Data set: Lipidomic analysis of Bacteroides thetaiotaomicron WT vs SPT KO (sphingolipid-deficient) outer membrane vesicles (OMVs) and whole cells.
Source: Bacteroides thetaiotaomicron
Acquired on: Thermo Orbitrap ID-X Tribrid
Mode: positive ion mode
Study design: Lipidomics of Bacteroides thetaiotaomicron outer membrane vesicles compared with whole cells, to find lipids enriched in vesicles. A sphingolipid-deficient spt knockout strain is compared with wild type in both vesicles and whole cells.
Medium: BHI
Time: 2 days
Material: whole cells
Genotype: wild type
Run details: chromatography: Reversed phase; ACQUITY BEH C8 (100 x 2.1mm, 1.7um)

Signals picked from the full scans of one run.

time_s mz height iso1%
556 680.481 4.8e6 48
556 721.507 1.1e6 41
556 1342.927 5.2e5 106
556 701.410 3.8e5 50
562 617.388 1.0e6 40
566 617.512 5.0e5 38
578 684.203 6.0e5 57
580 679.431 6.0e5 41
580 701.413 5.5e5 46
603 647.459 5.0e6 48
603 669.441 9.4e5 45
603 685.415 4.2e5 45
611 758.222 5.5e5 63
628 1274.983 3.9e5 85
631 1008.742 4.1e5 77
656 330.337 5.5e5 23
685 789.689 4.5e5 53
691 802.650 6.2e5 64
691 807.606 1.0e6 68
699 1202.898 5.9e5 47
700 1218.921 5.0e5 81
701 1201.895 7.9e5 -
703 1230.957 9.6e5 -
703 634.956 4.6e5 -
705 1231.961 7.3e5 44
714 1232.937 7.6e5 79
715 1215.910 1.1e6 79
717 642.465 7.3e5 -
718 1244.973 1.8e6 75
719 660.937 3.8e5 79
719 1266.955 4.0e5 77
720 641.964 8.8e5 41
726 891.642 1.2e6 66
726 875.668 2.0e7 67
726 870.713 1.8e7 68
726 853.686 7.2e5 83
731 1230.929 8.8e5 38
732 1247.956 6.4e5 39
732 649.975 3.9e5 -
733 1258.989 1.9e6 79
733 1229.926 1.2e6 -
733 1251.908 4.1e5 78
733 1267.873 3.9e5 -
734 1246.952 7.6e5 -
735 648.972 1.2e6 74
735 1260.995 6.7e5 -
735 667.945 4.9e5 85
735 1280.970 4.9e5 -
750 1260.968 5.9e5 -
750 1244.945 6.2e5 -
752 1243.942 8.5e5 -
752 1261.971 4.8e5 -
754 1273.004 1.4e6 79
754 656.481 7.9e5 12
756 655.979 8.6e5 -
756 674.953 4.1e5 -
767 943.731 1.3e7 75
767 938.776 1.0e7 73
767 959.705 8.1e5 73
767 922.755 4.0e5 53
778 1287.020 4.3e5 88
790 214.918 1.3e6 -
791 242.949 1.1e6 -
797 455.313 4.6e5 -
799 214.918 1.4e6 -
799 372.907 9.3e5 -
805 317.324 3.8e5 -
805 260.959 4.9e5 -
805 400.879 3.9e5 -
806 432.896 3.9e5 -
807 441.298 5.5e6 29
807 246.944 6.8e5 -
808 364.908 9.8e5 -
808 289.293 8.8e5 -
808 494.866 7.9e5 -
808 556.837 6.2e5 -
809 508.882 3.9e5 -
810 502.865 5.0e5 -
811 440.894 7.4e5 -
812 310.936 7.7e5 -
814 426.879 1.3e6 -
814 610.808 4.8e5 -
814 228.933 2.3e6 5
814 344.876 1.1e6 -
814 288.290 4.5e6 -
814 412.863 1.0e6 -
814 350.893 9.4e5 -
814 488.849 9.0e5 -
814 1011.793 6.6e5 76
815 474.834 7.1e5 14
815 480.850 7.9e5 -
815 378.924 4.5e5 11
815 624.824 4.1e5 -
817 316.321 1.8e6 -
818 282.905 1.0e6 -
818 548.838 4.0e5 9
818 358.891 1.5e6 -
819 542.821 5.6e5 -
819 296.921 1.4e6 -
819 214.918 1.7e6 -
821 288.922 1.0e6 7
821 418.880 5.0e5 -
855 358.891 1.1e6 7
855 214.918 9.0e5 3
855 474.833 6.5e5 9
855 228.933 1.6e6 -
855 344.876 7.0e5 7
855 372.907 6.7e5 -
855 246.944 4.5e5 -
856 242.949 8.7e5 6
856 488.849 7.6e5 10
857 502.865 4.5e5 12
858 462.850 4.6e5 8
861 332.892 4.6e5 -
